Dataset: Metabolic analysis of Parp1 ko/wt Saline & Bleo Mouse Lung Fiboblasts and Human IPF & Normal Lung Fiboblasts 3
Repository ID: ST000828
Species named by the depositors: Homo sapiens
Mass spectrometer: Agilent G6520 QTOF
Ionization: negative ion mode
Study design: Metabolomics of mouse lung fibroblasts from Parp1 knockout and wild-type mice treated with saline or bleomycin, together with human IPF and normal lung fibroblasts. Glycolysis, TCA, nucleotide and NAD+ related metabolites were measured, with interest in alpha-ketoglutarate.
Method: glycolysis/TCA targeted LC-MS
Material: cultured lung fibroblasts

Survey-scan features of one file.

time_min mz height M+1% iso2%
13.40 99.008 1.6e4 5 -
13.40 208.985 1.1e4 - -
13.40 226.012 5.2e3 - -
13.42 151.025 4.1e4 8 1
13.42 115.003 3.9e3 10 -
13.44 175.025 5.4e4 7 -
13.44 226.995 5.2e4 10 34
13.44 173.008 2.1e4 - -
13.44 191.019 5.7e3 - -
13.44 111.008 4.7e3 - -
13.44 210.982 4.4e3 - -
13.45 112.987 9.1e3 - -
13.45 129.019 8.8e3 - -
13.47 142.998 2.4e4 7 -
13.55 980.016 1.2e6 22 4
13.55 880.020 1.3e4 - -
13.55 1030.011 6.3e3 27 -
13.62 324.093 9.4e3 15 -
13.82 695.463 4.0e3 - -
14.08 146.045 4.5e3 - -
14.12 673.478 4.4e3 - -
14.12 671.463 4.0e3 45 -
14.30 645.448 8.6e3 36 -
14.30 191.985 4.0e3 - -
14.33 167.020 2.5e4 - -
14.33 442.067 7.8e3 - -
14.33 211.970 7.2e3 9 -
14.35 132.029 2.4e5 5 1
14.35 287.048 5.5e4 10 3
14.35 309.030 1.3e4 - -
14.35 331.012 1.2e4 12 -
14.35 486.030 4.9e3 - -
14.35 217.002 4.1e3 8 -
14.35 214.032 3.5e3 - -
14.36 115.003 1.1e4 7 -
14.36 88.040 7.1e3 - -
14.36 114.019 3.7e3 - -
14.38 154.011 2.1e4 6 -
14.38 189.988 1.1e4 - -
14.46 345.026 6.7e3 12 -
14.48 301.064 2.8e4 10 4
14.48 323.045 9.6e3 14 -
14.56 128.035 4.5e4 8 1
14.56 168.027 3.0e4 - -
14.56 102.055 4.6e3 - -
14.56 228.047 3.9e3 - -
14.58 146.045 4.0e5 6 1
14.58 204.004 1.8e4 8 36
14.58 359.043 1.2e4 - -
14.60 315.080 5.8e4 12 -
14.60 337.061 2.2e4 14 -
14.60 528.077 3.7e3 20 -
14.68 225.986 6.2e3 - -
14.76 647.461 3.6e3 - -
14.85 160.061 7.8e3 11 -
15.01 242.079 1.4e4 - -
15.04 168.042 2.7e4 6 2
15.04 218.034 7.6e3 8 39
15.46 247.040 5.3e3 - -
15.56 445.051 1.1e4 15 -
15.57 288.119 5.9e3 31 -
15.57 320.090 4.1e3 17 -
15.59 78.959 1.2e4 - -
15.61 197.970 8.0e3 - -
15.61 274.103 3.8e3 21 -
15.62 140.011 8.9e4 - -
15.62 281.030 9.0e3 - -
15.62 303.012 8.0e3 - -
15.62 318.985 7.6e3 9 12
15.62 217.989 6.7e3 - -
15.62 213.943 4.3e3 - -
15.69 437.073 8.7e3 - -
15.76 419.062 1.7e4 19 6
15.76 418.066 4.1e3 - -
16.02 645.448 3.5e3 41 -
16.07 143.045 5.2e3 - -
16.07 657.122 4.1e3 27 22
16.09 306.076 5.4e5 12 6
16.09 328.057 3.5e4 12 7
16.09 635.140 1.6e4 29 17
16.11 344.031 3.0e4 14 15
16.11 272.087 1.9e4 15 5
16.11 651.114 1.5e4 29 23
16.11 128.034 5.0e3 - -
16.12 673.095 6.5e3 33 26
16.12 544.347 4.5e3 30 -
16.19 345.190 1.4e4 18 -
16.19 248.079 5.0e3 34 -
16.19 401.989 4.5e3 - -
16.34 279.071 3.5e3 - -
16.35 309.099 3.8e3 - -
16.44 235.045 7.1e3 13 -
16.45 174.040 1.5e4 - -
16.50 187.097 5.5e3 - -
16.52 129.020 3.7e3 - -
16.54 147.029 1.2e4 8 -
16.59 613.138 1.0e4 25 9
16.59 135.028 7.5e3 8 -
16.64 133.013 1.5e5 5 -
16.64 115.003 3.3e4 6 -
